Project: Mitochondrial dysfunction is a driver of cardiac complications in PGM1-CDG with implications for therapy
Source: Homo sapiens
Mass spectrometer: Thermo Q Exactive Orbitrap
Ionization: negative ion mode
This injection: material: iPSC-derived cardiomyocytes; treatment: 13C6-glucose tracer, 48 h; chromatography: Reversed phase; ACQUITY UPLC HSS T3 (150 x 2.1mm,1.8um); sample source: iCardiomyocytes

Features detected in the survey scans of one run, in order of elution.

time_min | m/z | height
1.56 | 499.218 | 1.4e6
1.56 | 353.148 | 7.8e5
1.56 | 485.203 | 6.4e5
1.57 | 179.056 | 1.4e7
1.57 | 249.978 | 1.0e6
1.57 | 232.975 | 6.7e5
1.58 | 130.062 | 4.1e6
1.58 | 310.125 | 9.2e5
1.59 | 120.012 | 1.1e6
1.59 | 300.075 | 5.4e5
1.60 | 294.119 | 5.8e6
1.60 | 118.069 | 2.0e6
1.60 | 117.066 | 2.0e6
1.60 | 196.059 | 1.5e6
1.60 | 300.139 | 1.4e6
1.60 | 119.073 | 1.2e6
1.60 | 282.107 | 5.7e5
1.60 | 291.015 | 5.2e5
1.61 | 130.051 | 1.4e7
1.62 | 366.151 | 9.3e5
1.62 | 352.135 | 5.6e5
1.63 | 116.929 | 1.2e7
1.64 | 223.067 | 7.7e5
1.65 | 224.070 | 1.4e6
1.65 | 256.095 | 9.9e5
1.67 | 221.060 | 1.2e7
1.67 | 239.016 | 4.7e6
1.67 | 391.158 | 1.1e6
1.67 | 260.108 | 8.4e5
1.67 | 285.101 | 7.5e5
1.67 | 215.033 | 6.0e5
1.67 | 306.166 | 5.0e5
1.68 | 115.921 | 1.1e7
1.68 | 127.051 | 9.7e6
1.68 | 311.109 | 6.7e6
1.68 | 74.025 | 4.3e6
1.68 | 254.088 | 4.1e6
1.68 | 291.130 | 2.9e6
1.68 | 402.164 | 2.8e6
1.68 | 277.115 | 2.4e6
1.68 | 405.174 | 2.3e6
1.68 | 317.129 | 1.5e6
1.68 | 388.148 | 1.3e6
1.68 | 316.133 | 8.1e5
1.68 | 215.052 | 5.1e5
1.70 | 130.944 | 8.1e6
1.70 | 300.129 | 8.1e5
1.71 | 116.072 | 8.0e6
1.71 | 339.140 | 1.1e6
1.71 | 200.997 | 6.1e5
1.71 | 244.987 | 5.5e5
1.71 | 182.987 | 5.3e5
1.72 | 94.030 | 1.4e6
1.73 | 100.934 | 7.8e6
1.73 | 119.035 | 4.4e6
1.73 | 99.926 | 2.6e6
1.73 | 158.939 | 2.4e6
1.73 | 296.134 | 8.9e5
1.73 | 114.934 | 8.5e5
1.73 | 101.934 | 8.1e5
1.73 | 128.950 | 7.4e5
1.73 | 159.939 | 6.5e5
1.73 | 167.997 | 5.6e5
1.73 | 133.924 | 5.5e5
1.74 | 132.923 | 4.6e6
1.74 | 116.921 | 4.1e6
1.74 | 131.944 | 1.7e6
1.75 | 243.062 | 1.7e6
1.75 | 362.119 | 1.6e6
1.75 | 375.013 | 8.2e5
1.75 | 389.130 | 7.9e5
1.75 | 367.136 | 5.6e5
1.75 | 248.079 | 5.1e5
1.75 | 375.115 | 5.1e5
1.76 | 116.072 | 1.7e7
1.77 | 158.119 | 2.7e6
1.77 | 160.935 | 1.7e6
1.78 | 151.026 | 1.8e6
1.78 | 135.031 | 1.1e6
1.79 | 130.944 | 8.5e6
1.79 | 122.025 | 1.9e6
1.79 | 134.047 | 7.2e5
1.79 | 196.059 | 5.1e5
1.80 | 141.017 | 1.1e7
1.82 | 141.017 | 1.1e7
1.82 | 140.012 | 5.8e6
1.83 | 119.035 | 4.9e6
1.84 | 121.029 | 2.8e6
1.84 | 268.010 | 6.3e5
1.85 | 116.072 | 1.2e7
1.85 | 140.012 | 7.7e6
1.88 | 141.017 | 1.5e7
1.88 | 140.012 | 9.6e6
1.88 | 198.075 | 7.9e5
1.88 | 293.031 | 7.1e5
1.88 | 201.025 | 6.9e5
1.91 | 140.012 | 1.2e7
1.91 | 180.067 | 6.6e6
1.94 | 156.991 | 1.8e6
1.94 | 230.047 | 5.3e5
1.95 | 119.035 | 3.7e6
1.95 | 155.002 | 1.9e6
1.95 | 291.988 | 1.2e6
1.95 | 232.975 | 1.1e6
2.01 | 115.921 | 3.3e6
2.03 | 119.035 | 3.8e6
2.06 | 116.929 | 6.7e6
2.07 | 316.971 | 6.9e5
2.07 | 281.030 | 6.6e5
2.07 | 411.935 | 5.2e5
2.09 | 249.978 | 2.2e6
2.09 | 236.976 | 1.6e6
2.09 | 256.950 | 5.9e5
2.12 | 140.012 | 1.2e7
2.12 | 78.959 | 9.0e5
2.13 | 116.929 | 7.6e6
2.13 | 236.971 | 7.6e6
2.13 | 148.044 | 5.9e6
2.13 | 115.921 | 3.5e6
2.13 | 168.067 | 7.5e5
2.13 | 255.952 | 6.8e5
2.13 | 325.003 | 6.1e5
2.14 | 140.012 | 1.3e7
2.25 | 116.929 | 7.8e6
2.26 | 141.017 | 1.1e7
2.26 | 148.044 | 6.3e6
2.26 | 130.087 | 4.6e6
2.26 | 119.035 | 3.9e6
2.26 | 207.967 | 6.5e5
2.29 | 130.087 | 6.8e6
2.32 | 119.035 | 3.2e6
2.33 | 130.087 | 1.3e7
2.36 | 141.017 | 1.0e7
2.36 | 116.929 | 7.3e6
2.41 | 119.035 | 4.1e6
2.49 | 141.017 | 1.0e7
2.54 | 141.017 | 8.9e6
2.61 | 140.012 | 9.7e6
2.61 | 119.035 | 4.0e6
2.64 | 116.929 | 7.1e6
2.67 | 313.153 | 5.0e5
2.68 | 141.017 | 1.0e7
2.69 | 155.002 | 2.1e6
2.70 | 116.929 | 7.0e6
2.71 | 115.921 | 2.5e6
2.77 | 116.929 | 7.5e6
2.77 | 212.090 | 2.1e6
2.79 | 378.120 | 5.4e5
2.80 | 307.046 | 2.7e6
2.80 | 115.921 | 2.6e6
2.80 | 306.049 | 1.4e6
2.82 | 141.017 | 7.5e6
2.84 | 115.921 | 2.5e6
2.87 | 180.067 | 9.6e6
2.89 | 141.017 | 9.0e6
2.90 | 115.921 | 2.5e6
2.92 | 116.929 | 7.0e6
2.97 | 116.929 | 7.4e6
3.00 | 141.017 | 9.0e6
3.00 | 140.012 | 8.6e6
3.04 | 141.017 | 9.9e6
3.09 | 140.012 | 1.0e7
3.11 | 119.035 | 3.3e6
3.18 | 141.017 | 1.1e7
3.18 | 116.929 | 8.8e6
3.20 | 141.017 | 9.2e6
3.20 | 116.929 | 8.5e6
3.22 | 140.012 | 1.0e7
3.28 | 115.921 | 3.4e6
3.30 | 119.035 | 4.1e6
3.33 | 116.929 | 8.7e6
3.37 | 116.929 | 1.0e7
3.40 | 121.029 | 2.1e6
3.40 | 78.959 | 1.1e6
3.45 | 222.015 | 1.1e6
3.49 | 116.929 | 1.0e7
3.49 | 281.030 | 9.9e5
3.53 | 140.012 | 1.5e7
3.60 | 116.929 | 1.0e7
3.63 | 78.959 | 8.6e5
3.64 | 115.921 | 2.8e6
3.64 | 323.077 | 7.0e5
3.65 | 140.012 | 1.1e7
3.65 | 116.929 | 9.3e6
3.69 | 141.017 | 9.7e6
3.71 | 242.080 | 6.7e6
3.71 | 168.043 | 2.9e6
3.71 | 228.064 | 6.2e5
3.72 | 116.929 | 9.3e6
3.83 | 116.929 | 9.2e6
3.88 | 141.017 | 1.1e7
3.90 | 116.929 | 9.3e6
3.95 | 115.921 | 2.9e6
3.96 | 156.012 | 2.2e6
4.00 | 119.035 | 3.9e6
4.07 | 116.929 | 8.5e6
4.21 | 212.075 | 1.4e7
4.21 | 116.929 | 8.7e6
4.21 | 156.013 | 2.3e6
4.25 | 140.012 | 3.4e6
